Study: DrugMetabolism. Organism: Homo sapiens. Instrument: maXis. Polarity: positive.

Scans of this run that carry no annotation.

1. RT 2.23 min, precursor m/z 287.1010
peak_mz | Abundance
169.0592 | 16
217.0392 | 8
230.0927 | 6
247.0717 | 7
267.0803 | 7
287.1037 | 100

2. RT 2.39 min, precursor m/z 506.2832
peak_mz | Abundance
129.1028 | 16
137.0804 | 10
159.0903 | 32
176.1282 | 12
198.1683 | 13
356.9967 | 11
373.7000 | 10
416.2325 | 14
442.2209 | 11
459.2396 | 24
459.9105 | 11
488.3240 | 23
502.9352 | 12
506.2828 | 100

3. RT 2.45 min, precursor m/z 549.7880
peak_mz | Abundance
110.0704 | 16
127.0330 | 9
159.0932 | 21
160.0858 | 6
175.1184 | 7
189.0863 | 7
279.1191 | 12
296.1581 | 15
316.1325 | 8
324.1451 | 17
337.2456 | 8
437.2028 | 7
485.2603 | 7
549.7880 | 100

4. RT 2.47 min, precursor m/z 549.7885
peak_mz | Abundance
80.9468 | 7
104.0682 | 10
166.0565 | 10
224.1043 | 9
276.9211 | 7
276.9422 | 7
296.1515 | 20
308.9770 | 8
312.8433 | 7
324.1414 | 20
357.1330 | 9
375.1466 | 15
437.9613 | 8
549.7852 | 100

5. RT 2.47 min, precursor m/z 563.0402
peak_mz | Abundance
127.0837 | 11
271.0362 | 7
291.1920 | 7
293.0103 | 100
293.7843 | 7
294.0203 | 28
295.0035 | 26
308.9758 | 15
311.0242 | 19
326.9803 | 10
344.9944 | 8
392.9505 | 6
503.0133 | 8
560.7903 | 10

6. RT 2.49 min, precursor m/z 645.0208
peak_mz | Abundance
141.0992 | 41
208.9255 | 23
229.0704 | 32
267.1232 | 34
359.0402 | 25
470.9532 | 28
486.7541 | 25
504.9839 | 33
506.8835 | 32
567.1208 | 29
588.9903 | 25
598.3584 | 28
643.2731 | 55
645.0172 | 100

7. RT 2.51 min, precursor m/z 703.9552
peak_mz | Abundance
126.0532 | 12
173.1280 | 15
197.0443 | 14
201.1194 | 20
204.0871 | 17
274.0955 | 46
292.1023 | 20
608.6598 | 10
644.0162 | 100
645.0153 | 46
650.6991 | 10
657.2451 | 13
674.3290 | 12
682.3625 | 12

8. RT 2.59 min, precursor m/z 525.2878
peak_mz | Abundance
133.0861 | 9
380.8653 | 6
396.8916 | 10
400.1715 | 9
405.2274 | 10
414.8653 | 7
414.9594 | 12
425.8890 | 8
466.1711 | 9
469.9268 | 8
495.1582 | 7
503.0122 | 8
515.2709 | 9
525.2924 | 100

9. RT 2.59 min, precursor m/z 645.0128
peak_mz | Abundance
90.9781 | 22
135.0022 | 21
160.0792 | 20
307.0262 | 21
342.1255 | 25
345.7620 | 20
460.8987 | 19
508.6785 | 20
550.9370 | 25
573.0217 | 22
581.9750 | 18
616.8137 | 17
631.2050 | 22
645.0137 | 100

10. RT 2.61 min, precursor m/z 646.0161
peak_mz | Abundance
134.9596 | 7
175.0338 | 7
232.9471 | 5
391.1114 | 6
404.1335 | 10
432.0070 | 12
432.8310 | 5
454.9099 | 8
506.9943 | 6
531.3234 | 6
615.0771 | 10
635.6363 | 6
643.3767 | 5
644.0098 | 100

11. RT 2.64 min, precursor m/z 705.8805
peak_mz | Abundance
228.1259 | 20
377.9241 | 11
456.2424 | 11
461.0326 | 10
574.7885 | 11
588.8971 | 10
604.3040 | 11
643.9073 | 10
644.0117 | 100
645.0176 | 32
667.9885 | 11
685.8796 | 12
703.3507 | 10
703.8864 | 10

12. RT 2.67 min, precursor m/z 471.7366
peak_mz | Abundance
86.0977 | 97
132.1033 | 100
133.1078 | 24
280.0789 | 36
306.1116 | 26
308.0578 | 27
341.1482 | 23
349.1560 | 28
364.1835 | 24
392.1932 | 28
436.1870 | 29
453.1852 | 40
453.3447 | 33
469.1760 | 27

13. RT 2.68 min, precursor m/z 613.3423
peak_mz | Abundance
175.0301 | 13
294.9083 | 9
312.7982 | 11
321.0740 | 10
322.0426 | 11
357.0291 | 10
390.2231 | 11
419.0702 | 17
440.0798 | 9
470.9822 | 9
476.9771 | 11
490.0533 | 13
493.2011 | 11
613.3456 | 100

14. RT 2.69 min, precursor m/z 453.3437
peak_mz | Abundance
167.1653 | 15
182.1543 | 12
209.1562 | 9
210.1496 | 26
263.1411 | 8
295.0540 | 14
326.2630 | 12
335.0445 | 11
335.2462 | 10
336.2382 | 9
432.0316 | 8
435.3338 | 9
437.3496 | 8
453.3471 | 100

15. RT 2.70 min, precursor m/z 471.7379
peak_mz | Abundance
173.1292 | 64
234.0517 | 50
269.0743 | 41
293.1799 | 45
316.1336 | 41
324.1473 | 100
339.3793 | 38
375.0018 | 46
377.0314 | 41
403.1463 | 45
442.0312 | 39
454.3588 | 42
462.5457 | 41
470.1721 | 51

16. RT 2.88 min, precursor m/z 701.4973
peak_mz | Abundance
445.3764 | 12
464.1006 | 12
482.3845 | 7
522.6122 | 5
539.9407 | 6
548.1102 | 5
563.2081 | 8
594.9437 | 6
601.2397 | 6
619.0804 | 6
644.0078 | 100
645.0089 | 10
698.0120 | 7
701.4958 | 89

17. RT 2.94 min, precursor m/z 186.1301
peak_mz | Abundance
75.0248 | 13
89.0358 | 14
105.9346 | 9
107.0536 | 8
111.0443 | 10
117.0711 | 11
126.0725 | 9
127.0934 | 48
145.1047 | 45
163.0149 | 9
163.1174 | 100
165.1198 | 10
181.1250 | 23
186.1299 | 32

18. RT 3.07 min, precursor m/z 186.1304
peak_mz | Abundance
75.0275 | 7
77.0066 | 9
89.0389 | 15
93.0348 | 10
101.0396 | 9
107.0541 | 9
127.0924 | 57
145.1044 | 47
146.1036 | 6
163.1132 | 100
163.9437 | 9
164.1176 | 15
181.1238 | 30
186.1324 | 61

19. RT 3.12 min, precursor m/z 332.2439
peak_mz | Abundance
85.0283 | 9
135.1183 | 9
137.0071 | 7
145.0467 | 14
165.0520 | 5
171.0065 | 5
186.9233 | 6
209.0006 | 5
220.9749 | 7
266.9291 | 5
270.1091 | 6
274.1779 | 5
308.2283 | 7
332.2437 | 100

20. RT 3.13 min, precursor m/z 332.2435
peak_mz | Abundance
83.0202 | 14
85.0307 | 19
149.0605 | 10
161.1245 | 11
205.1031 | 12
223.1221 | 18
239.1147 | 23
240.1123 | 12
245.1422 | 12
255.1577 | 13
309.9117 | 11
327.0897 | 11
329.0773 | 11
332.2439 | 100

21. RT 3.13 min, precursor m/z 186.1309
peak_mz | Abundance
75.0238 | 6
79.0221 | 3
83.0864 | 4
103.0383 | 4
121.0697 | 6
127.0926 | 20
128.0990 | 3
145.0558 | 3
145.1038 | 28
162.9642 | 3
163.1158 | 100
164.1123 | 6
181.1258 | 36
186.1301 | 5

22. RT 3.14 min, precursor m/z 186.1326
peak_mz | Abundance
75.0294 | 4
77.0046 | 5
83.0844 | 6
93.0367 | 13
107.0527 | 6
121.0639 | 4
127.0923 | 17
129.1488 | 6
145.1048 | 51
147.0826 | 10
163.1147 | 100
164.1129 | 4
181.1244 | 28
186.1297 | 21

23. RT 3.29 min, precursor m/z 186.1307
peak_mz | Abundance
75.0249 | 24
89.0405 | 6
93.0356 | 4
115.0580 | 4
116.9994 | 4
125.9829 | 4
127.0946 | 53
128.0929 | 5
144.0042 | 4
145.1046 | 43
163.1156 | 100
164.1196 | 6
181.1253 | 20
186.1319 | 11

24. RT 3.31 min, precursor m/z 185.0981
peak_mz | Abundance
75.0278 | 9
107.0512 | 19
125.9819 | 6
133.1277 | 9
145.1047 | 82
149.0630 | 9
163.1141 | 100
164.1124 | 33
181.1219 | 15

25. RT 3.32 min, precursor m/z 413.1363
peak_mz | Abundance
142.9399 | 100
144.9311 | 10
197.0732 | 9
267.1510 | 9
276.9566 | 8
285.0822 | 9
295.1290 | 13
296.1245 | 13
297.0926 | 8
307.8765 | 8
315.0573 | 8
316.1777 | 15
388.0067 | 11
413.1381 | 19

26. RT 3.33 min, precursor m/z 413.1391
peak_mz | Abundance
142.9382 | 100
143.9440 | 4
144.9306 | 4
204.1331 | 4
235.1766 | 4
265.1090 | 5
271.2104 | 5
282.1320 | 5
301.1064 | 4
306.0905 | 5
357.1442 | 4
388.8909 | 5
411.3121 | 6
413.1343 | 11

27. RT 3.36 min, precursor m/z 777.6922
peak_mz | Abundance
142.9395 | 24
207.0333 | 13
318.9397 | 17
379.9504 | 19
443.2440 | 12
555.3306 | 15
593.3151 | 14
596.8672 | 19
633.7646 | 30
663.0984 | 15
731.6920 | 100
753.9030 | 14
760.6730 | 15
769.9879 | 22

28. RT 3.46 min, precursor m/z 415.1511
peak_mz | Abundance
83.0874 | 10
119.0879 | 11
135.1197 | 11
142.9390 | 100
158.0835 | 14
159.1149 | 10
160.9460 | 20
213.1657 | 13
228.1462 | 11
282.8808 | 11
300.1412 | 13
307.2031 | 12
333.1216 | 11
351.2573 | 11

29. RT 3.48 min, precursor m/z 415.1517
peak_mz | Abundance
142.9386 | 100
143.9253 | 6
150.1342 | 10
160.9479 | 8
190.1611 | 8
196.2040 | 10
223.0230 | 9
225.1440 | 8
233.1165 | 10
306.1985 | 7
331.2125 | 10
337.1532 | 8
379.0577 | 8
413.3178 | 6

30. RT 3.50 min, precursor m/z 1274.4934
peak_mz | Abundance
358.1674 | 21
462.2159 | 14
1168.0421 | 16
1171.2385 | 17
1179.5951 | 15
1196.7850 | 13
1202.2028 | 14
1235.0508 | 12
1239.4077 | 23
1240.8617 | 14
1241.9302 | 12
1245.3474 | 12
1245.9459 | 12
1274.4897 | 100

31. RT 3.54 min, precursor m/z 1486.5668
peak_mz | Abundance
1191.9165 | 20
1314.6818 | 22
1382.1262 | 20
1411.1278 | 20
1419.0134 | 23
1422.6715 | 17
1425.3995 | 18
1431.7366 | 19
1464.3143 | 18
1471.1155 | 20
1472.3822 | 19
1472.4542 | 21
1483.8810 | 18
1486.5691 | 100

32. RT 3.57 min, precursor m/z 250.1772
peak_mz | Abundance
123.0582 | 2
124.9833 | 4
199.9458 | 5
226.9617 | 4
250.1760 | 100

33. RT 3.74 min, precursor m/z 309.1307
peak_mz | Abundance
82.9416 | 5
187.1148 | 4
223.0854 | 5
251.1537 | 4
287.1425 | 4
291.1198 | 4
307.1873 | 17
309.1323 | 100

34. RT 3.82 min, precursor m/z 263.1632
peak_mz | Abundance
135.1135 | 11
161.1509 | 6
177.1626 | 8
205.0167 | 6
209.0807 | 6
263.1623 | 100

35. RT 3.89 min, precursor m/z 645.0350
peak_mz | Abundance
258.0725 | 52
299.1282 | 93
318.9913 | 62
364.1584 | 75
412.3661 | 79
429.2728 | 64
439.3160 | 51
495.2870 | 57
560.9233 | 59
587.2273 | 61
589.2190 | 56
602.9750 | 100
614.2853 | 64
622.0378 | 54

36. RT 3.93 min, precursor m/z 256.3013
peak_mz | Abundance
139.1106 | 9
154.9712 | 8
163.1491 | 6
182.9367 | 5
195.1374 | 10
197.0449 | 8
256.2991 | 100

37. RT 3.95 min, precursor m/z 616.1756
peak_mz | Abundance
197.1028 | 31
209.9484 | 27
230.9593 | 30
269.9411 | 30
313.1514 | 27
331.9534 | 44
351.9603 | 24
388.2212 | 47
395.9677 | 30
420.2789 | 36
480.2173 | 24
532.9850 | 27
540.0032 | 63
616.1831 | 100

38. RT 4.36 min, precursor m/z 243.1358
peak_mz | Abundance
137.5222 | 5
188.0201 | 8
207.2076 | 6
243.1329 | 100

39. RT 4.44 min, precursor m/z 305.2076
peak_mz | Abundance
191.1086 | 6
236.0328 | 9
239.1701 | 5
247.1601 | 5
251.1010 | 9
305.2069 | 100

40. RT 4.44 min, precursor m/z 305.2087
peak_mz | Abundance
137.0098 | 3
182.9943 | 7
195.0629 | 3
212.2316 | 4
225.1183 | 4
243.1343 | 5
257.0272 | 4
266.1620 | 5
276.1733 | 4
287.0709 | 4
287.2370 | 4
305.2104 | 100

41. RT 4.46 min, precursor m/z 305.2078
peak_mz | Abundance
91.0521 | 12
105.0673 | 8
234.8668 | 6
247.0955 | 7
265.0140 | 4
268.9436 | 8
279.1381 | 7
285.1523 | 5
305.2066 | 100

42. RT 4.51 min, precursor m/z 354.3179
peak_mz | Abundance
117.0740 | 19
122.0727 | 11
125.0197 | 11
129.0750 | 14
181.2038 | 14
295.1809 | 11
295.2209 | 22
295.2789 | 11
313.2964 | 76
331.3015 | 100
332.3120 | 39
333.3155 | 22
349.3119 | 13
354.3183 | 43

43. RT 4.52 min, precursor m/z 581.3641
peak_mz | Abundance
144.8771 | 9
179.9968 | 8
185.1083 | 8
278.1819 | 8
297.1226 | 7
328.7331 | 8
411.2050 | 9
479.9407 | 9
485.0008 | 9
492.1037 | 8
519.3351 | 11
542.0953 | 12
563.3528 | 9
581.3694 | 100

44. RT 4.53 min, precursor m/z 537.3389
peak_mz | Abundance
209.1949 | 15
227.1924 | 9
325.1583 | 9
333.2468 | 11
363.2307 | 8
371.2594 | 10
372.2621 | 9
383.2975 | 12
409.3163 | 15
469.2372 | 9
502.9934 | 12
511.1758 | 8
535.3617 | 13
537.3377 | 100

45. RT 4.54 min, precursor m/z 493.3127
peak_mz | Abundance
167.0675 | 9
206.9579 | 7
254.9807 | 8
267.2309 | 9
317.1953 | 10
337.2553 | 11
346.1807 | 8
419.1780 | 7
436.7577 | 8
448.2237 | 10
471.5173 | 10
491.1086 | 8
491.3680 | 8
493.3123 | 100

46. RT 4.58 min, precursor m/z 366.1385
peak_mz | Abundance
161.1323 | 29
247.1320 | 30
261.8441 | 25
285.0594 | 28
305.2661 | 40
329.2067 | 29
364.2654 | 22
366.1425 | 100

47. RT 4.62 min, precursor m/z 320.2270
peak_mz | Abundance
119.0819 | 33
152.0676 | 35
263.1488 | 40
296.8496 | 62
299.1884 | 31
320.2270 | 100

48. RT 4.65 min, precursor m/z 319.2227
peak_mz | Abundance
153.0058 | 2
206.0409 | 2
219.1368 | 3
279.1961 | 2
285.6992 | 3
298.8286 | 3
300.2544 | 3
317.2049 | 2
319.2254 | 100

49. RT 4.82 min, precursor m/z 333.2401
peak_mz | Abundance
147.8770 | 3
189.1638 | 4
211.0570 | 5
235.2074 | 7
240.2646 | 4
241.2663 | 6
267.8439 | 3
305.1512 | 3
313.0648 | 5
313.2965 | 9
331.2197 | 5
331.2607 | 7
333.2416 | 100

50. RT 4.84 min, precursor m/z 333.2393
peak_mz | Abundance
138.0094 | 4
140.0202 | 3
157.0186 | 4
163.1465 | 4
229.1972 | 4
292.1158 | 3
292.8952 | 3
301.2359 | 7
331.2228 | 5
331.2734 | 3
333.2419 | 100

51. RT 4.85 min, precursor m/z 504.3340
peak_mz | Abundance
77.0050 | 62
100.0771 | 62
137.0558 | 61
157.1251 | 66
179.1726 | 57
189.1277 | 75
189.1628 | 57
283.1924 | 77
307.1936 | 66
317.2104 | 100
361.2704 | 68
483.3766 | 61
501.3141 | 100
501.3903 | 62

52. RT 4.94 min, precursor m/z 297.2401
peak_mz | Abundance
76.0290 | 5
81.0710 | 6
82.0719 | 6
109.1035 | 8
135.1204 | 8
141.0886 | 6
153.1292 | 8
215.8918 | 7
234.9082 | 6
239.2136 | 6
253.2509 | 6
263.2323 | 6
281.2469 | 12
297.2421 | 100

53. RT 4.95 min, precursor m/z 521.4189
peak_mz | Abundance
83.0477 | 10
117.9992 | 10
190.9685 | 11
223.1660 | 17
237.1826 | 12
279.2315 | 11
313.2582 | 12
331.3583 | 10
347.2878 | 13
385.3112 | 12
464.2085 | 10
503.4087 | 15
519.3521 | 13
521.4244 | 100

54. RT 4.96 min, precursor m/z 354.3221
peak_mz | Abundance
95.0145 | 10
99.0627 | 16
103.0599 | 12
117.0734 | 12
129.0701 | 10
131.0889 | 34
145.1055 | 8
313.2934 | 24
314.2968 | 15
315.2891 | 8
331.3051 | 100
332.3047 | 22
349.3119 | 8
354.3179 | 25

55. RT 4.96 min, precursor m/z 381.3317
peak_mz | Abundance
102.0561 | 91
165.0861 | 56
179.1019 | 51
219.1577 | 67
233.1434 | 88
249.1310 | 56
312.9340 | 65
319.0633 | 81
321.2352 | 77
323.2050 | 88
324.2784 | 77
351.3228 | 74
363.3170 | 53
379.2583 | 100

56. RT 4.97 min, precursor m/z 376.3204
peak_mz | Abundance
151.0363 | 6
174.9548 | 9
222.8717 | 7
289.0619 | 12
301.1620 | 7
301.2516 | 7
315.2631 | 11
317.0624 | 8
317.2504 | 5
319.2287 | 13
374.3041 | 21
374.6956 | 9
376.3162 | 100

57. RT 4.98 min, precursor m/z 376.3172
peak_mz | Abundance
80.9493 | 14
143.9590 | 9
149.0942 | 14
179.1453 | 9
207.0548 | 11
233.1898 | 7
235.8996 | 11
260.2063 | 10
300.8712 | 11
313.2917 | 10
316.2336 | 7
343.2206 | 10
357.2809 | 6
376.3217 | 100

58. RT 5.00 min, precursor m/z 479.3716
peak_mz | Abundance
123.0425 | 33
154.0025 | 35
155.1017 | 47
179.1715 | 34
218.9061 | 37
308.2133 | 33
315.2181 | 34
339.2491 | 56
344.2172 | 57
448.2919 | 41
451.1555 | 45
456.3102 | 44
460.3476 | 55
477.3252 | 100

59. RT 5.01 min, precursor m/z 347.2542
peak_mz | Abundance
131.0889 | 3
137.9202 | 2
220.8916 | 3
221.2155 | 2
260.0178 | 3
301.9475 | 3
331.2608 | 3
345.0585 | 3
345.2749 | 6
345.3084 | 2
347.2555 | 100

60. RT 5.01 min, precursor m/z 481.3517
peak_mz | Abundance
123.1191 | 13
179.1056 | 10
179.1502 | 9
180.9245 | 9
205.1567 | 10
277.2127 | 13
339.2529 | 60
360.3310 | 9
424.3574 | 10
429.3485 | 17
467.3749 | 12
479.3274 | 15
479.3661 | 45
481.3501 | 100

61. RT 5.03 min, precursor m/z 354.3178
peak_mz | Abundance
77.0058 | 21
79.0244 | 10
99.0617 | 36
113.0775 | 18
129.0767 | 11
131.0903 | 20
145.0998 | 14
147.0890 | 11
225.2637 | 10
313.2935 | 74
314.2923 | 13
331.3028 | 100
332.3068 | 28
349.3172 | 13

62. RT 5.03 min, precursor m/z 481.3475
peak_mz | Abundance
163.1468 | 9
177.0892 | 10
183.1437 | 9
232.1005 | 9
287.1361 | 9
292.2469 | 14
339.2531 | 27
373.2280 | 11
385.1749 | 10
423.3464 | 15
461.3820 | 10
479.2461 | 9
479.3671 | 44
481.3512 | 100

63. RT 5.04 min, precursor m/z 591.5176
peak_mz | Abundance
161.1308 | 11
201.1593 | 19
243.1513 | 14
297.2550 | 12
307.2524 | 12
321.2296 | 14
335.1870 | 14
343.2385 | 12
465.3359 | 11
573.5082 | 100
574.5059 | 40
575.5098 | 15
588.5636 | 26
591.5202 | 67

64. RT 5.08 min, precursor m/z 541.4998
peak_mz | Abundance
142.9373 | 3
280.2442 | 3
311.2900 | 4
348.2953 | 3
388.3334 | 3
391.2045 | 4
447.1928 | 4
477.2723 | 4
499.5989 | 4
523.4418 | 4
523.4869 | 3
530.5407 | 4
539.3867 | 4
541.5006 | 100

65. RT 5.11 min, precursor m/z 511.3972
peak_mz | Abundance
123.1150 | 8
133.1058 | 8
223.2034 | 9
315.2416 | 7
365.2504 | 8
377.2999 | 9
379.2822 | 8
447.4034 | 10
475.3784 | 10
476.4009 | 8
491.3636 | 7
493.3995 | 12
509.3211 | 7
509.3793 | 100

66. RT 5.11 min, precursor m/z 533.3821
peak_mz | Abundance
137.1014 | 11
209.1566 | 10
240.1833 | 9
259.2047 | 10
265.1135 | 9
277.2150 | 11
291.1122 | 10
295.2255 | 10
475.9699 | 11
497.3212 | 12
517.4448 | 10
531.3099 | 15
531.3799 | 39
533.3799 | 100

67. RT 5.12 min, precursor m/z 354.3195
peak_mz | Abundance
99.0640 | 12
111.0623 | 7
117.0730 | 9
131.0887 | 21
147.0817 | 7
295.2886 | 7
296.2849 | 8
313.2909 | 32
314.2780 | 7
331.3032 | 100
332.3041 | 37
349.3098 | 25
350.3121 | 8
354.3214 | 42

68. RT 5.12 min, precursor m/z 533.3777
peak_mz | Abundance
125.0933 | 9
237.1898 | 9
249.1199 | 9
251.1380 | 9
293.2498 | 10
295.1164 | 9
295.2252 | 13
361.2819 | 9
366.1140 | 9
405.3859 | 9
517.3879 | 10
530.3258 | 10
531.3688 | 26
533.3787 | 100

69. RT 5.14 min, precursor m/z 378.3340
peak_mz | Abundance
113.0772 | 7
185.1352 | 10
195.1519 | 10
215.1460 | 8
229.0831 | 7
233.1506 | 8
252.2726 | 6
264.1921 | 5
281.2100 | 7
321.2349 | 8
325.1449 | 7
326.1377 | 6
339.2450 | 7
378.3349 | 100

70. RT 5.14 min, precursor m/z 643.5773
peak_mz | Abundance
117.0360 | 31
117.0699 | 20
194.1138 | 23
197.1338 | 27
293.2167 | 19
311.2447 | 39
313.2782 | 20
365.1618 | 19
391.3045 | 100
392.3096 | 34
470.3208 | 19
526.3155 | 22
641.4149 | 24
641.5245 | 53

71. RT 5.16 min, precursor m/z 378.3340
peak_mz | Abundance
81.0692 | 7
123.0786 | 6
156.1351 | 6
200.9622 | 4
224.1227 | 7
235.2005 | 9
263.1983 | 5
299.1709 | 10
317.2349 | 5
328.1519 | 4
332.2986 | 7
363.3129 | 6
376.2838 | 8
378.3376 | 100

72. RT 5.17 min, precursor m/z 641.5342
peak_mz | Abundance
105.0762 | 20
123.1163 | 17
169.1015 | 24
175.1484 | 29
293.2247 | 45
295.2776 | 21
311.2351 | 30
348.1897 | 19
373.2975 | 23
391.3059 | 29
392.2879 | 22
407.2914 | 22
639.5563 | 25
641.5279 | 100

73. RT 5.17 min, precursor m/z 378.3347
peak_mz | Abundance
95.0871 | 13
165.0520 | 8
239.0438 | 9
333.2818 | 7
363.3155 | 9
374.1333 | 11
375.8742 | 7
376.3166 | 8
376.7781 | 6
378.3322 | 100

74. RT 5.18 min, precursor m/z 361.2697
peak_mz | Abundance
82.9441 | 4
132.9955 | 5
162.9071 | 6
185.0110 | 5
197.2307 | 4
226.9574 | 6
275.0634 | 5
305.1295 | 5
337.2020 | 7
359.2546 | 9
359.3774 | 4
361.2682 | 100

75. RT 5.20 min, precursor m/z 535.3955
peak_mz | Abundance
219.1344 | 20
223.1712 | 14
253.1369 | 14
284.8495 | 12
319.2289 | 12
339.2497 | 56
340.2566 | 15
484.3890 | 12
497.3366 | 11
517.3945 | 18
519.4036 | 28
533.3173 | 11
533.3796 | 58
535.3983 | 100

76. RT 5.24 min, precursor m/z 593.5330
peak_mz | Abundance
178.1660 | 4
245.2265 | 4
263.2424 | 6
279.2347 | 5
341.2508 | 6
433.3683 | 4
435.4124 | 4
555.3603 | 4
575.4672 | 5
575.5196 | 51
576.5270 | 15
577.4971 | 4
591.4342 | 5
593.5306 | 100

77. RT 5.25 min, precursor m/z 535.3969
peak_mz | Abundance
211.1486 | 3
253.1384 | 4
254.1496 | 3
255.1631 | 5
279.2368 | 3
311.2173 | 5
319.2291 | 3
339.2501 | 66
340.2558 | 13
419.3234 | 3
520.4118 | 4
532.3790 | 3
533.3815 | 47
535.3966 | 100

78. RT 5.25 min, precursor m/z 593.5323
peak_mz | Abundance
245.2259 | 3
277.2121 | 2
279.2325 | 3
323.2380 | 5
359.2681 | 3
393.1982 | 2
533.3134 | 2
575.5266 | 22
576.5246 | 11
577.5240 | 7
590.4431 | 3
591.3958 | 3
591.4537 | 4
593.5340 | 100

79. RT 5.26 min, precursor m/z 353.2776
peak_mz | Abundance
77.0043 | 34
99.0612 | 27
117.0739 | 11
131.0890 | 12
135.0831 | 19
147.0840 | 14
153.1543 | 10
170.1528 | 10
185.9984 | 10
225.1872 | 12
313.2905 | 49
314.2928 | 11
331.3023 | 100
332.3036 | 15

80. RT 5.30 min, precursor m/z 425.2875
peak_mz | Abundance
107.9674 | 3
172.1070 | 3
225.0813 | 5
235.2045 | 4
272.1349 | 3
275.1024 | 5
279.2631 | 3
331.1373 | 4
371.2636 | 3
377.3368 | 4
379.3448 | 4
387.3303 | 10
389.3327 | 6
425.2863 | 100

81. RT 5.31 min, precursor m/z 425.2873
peak_mz | Abundance
88.0629 | 4
169.9455 | 5
196.1070 | 4
234.1498 | 4
261.2614 | 4
351.2949 | 6
363.7309 | 4
365.3002 | 4
405.2846 | 4
405.3401 | 5
406.1930 | 5
423.2178 | 4
423.3449 | 6
425.2865 | 100

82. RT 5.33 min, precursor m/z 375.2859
peak_mz | Abundance
80.9490 | 5
163.1480 | 5
217.1962 | 4
237.0948 | 5
261.1548 | 4
262.8727 | 4
275.2737 | 5
291.9445 | 8
313.2978 | 8
335.2626 | 4
352.7021 | 6
357.2748 | 5
373.3218 | 9
375.2871 | 100

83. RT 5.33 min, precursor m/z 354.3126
peak_mz | Abundance
75.0260 | 11
77.0055 | 8
99.0622 | 7
125.1308 | 7
131.0875 | 10
135.0846 | 6
147.0845 | 16
313.2920 | 40
314.2926 | 11
331.3043 | 100
332.3057 | 14
333.2971 | 8
349.3094 | 12
354.3166 | 43

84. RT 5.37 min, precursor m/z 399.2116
peak_mz | Abundance
77.0041 | 9
101.0401 | 8
109.0215 | 8
141.0291 | 7
174.0291 | 11
186.0193 | 10
187.1547 | 9
208.9922 | 8
346.6677 | 7
364.3328 | 7
368.2627 | 9
379.3180 | 13
397.2178 | 9
399.2133 | 100

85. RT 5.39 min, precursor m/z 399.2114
peak_mz | Abundance
101.0407 | 9
283.2620 | 12
295.3044 | 14
311.2905 | 11
340.8661 | 9
356.9919 | 11
368.0033 | 11
368.7387 | 11
377.2805 | 10
377.7708 | 21
378.0000 | 9
397.2689 | 12
397.3177 | 10
399.2091 | 100

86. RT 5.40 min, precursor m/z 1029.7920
peak_mz | Abundance
491.2641 | 3
491.3692 | 27
492.3734 | 5
493.3737 | 3
539.4286 | 2
559.4164 | 2
560.3918 | 3
561.4127 | 100
562.4147 | 40
563.3589 | 2
563.4235 | 18
564.4410 | 2
583.3928 | 4
585.4077 | 4

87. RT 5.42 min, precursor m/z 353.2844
peak_mz | Abundance
75.0247 | 9
89.0414 | 6
97.0996 | 8
99.0603 | 8
101.0449 | 5
113.0772 | 12
147.0845 | 19
295.2839 | 11
313.2925 | 24
331.3038 | 100
332.3049 | 17
349.3137 | 12
351.2447 | 6
353.2844 | 54

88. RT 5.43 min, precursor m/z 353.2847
peak_mz | Abundance
77.0043 | 12
101.0390 | 9
111.1153 | 15
113.0781 | 15
117.0726 | 8
131.0876 | 15
147.0934 | 8
313.1736 | 11
313.2946 | 26
314.2964 | 12
331.2995 | 50
332.3066 | 14
351.2504 | 9
353.2812 | 100

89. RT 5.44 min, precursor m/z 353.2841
peak_mz | Abundance
83.0875 | 5
111.0648 | 8
127.0935 | 10
127.1477 | 7
131.0902 | 8
147.0845 | 10
295.2825 | 9
296.2844 | 6
313.2946 | 21
314.2949 | 7
331.3038 | 81
332.3063 | 9
349.3140 | 9
353.2807 | 100

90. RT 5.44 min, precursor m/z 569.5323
peak_mz | Abundance
295.2822 | 2
299.2378 | 2
310.3098 | 2
313.2910 | 2
323.2492 | 2
495.4236 | 2
515.4347 | 2
549.4547 | 3
551.5209 | 7
552.5270 | 5
566.4196 | 3
566.5876 | 3
567.4037 | 3
569.5353 | 100

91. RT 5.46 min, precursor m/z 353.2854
peak_mz | Abundance
77.0046 | 10
89.0432 | 10
117.0749 | 8
127.0945 | 13
131.0887 | 10
139.1519 | 10
141.1039 | 9
147.0831 | 13
177.1300 | 7
313.2914 | 44
331.3016 | 100
332.3118 | 8
349.3178 | 16
351.2729 | 8
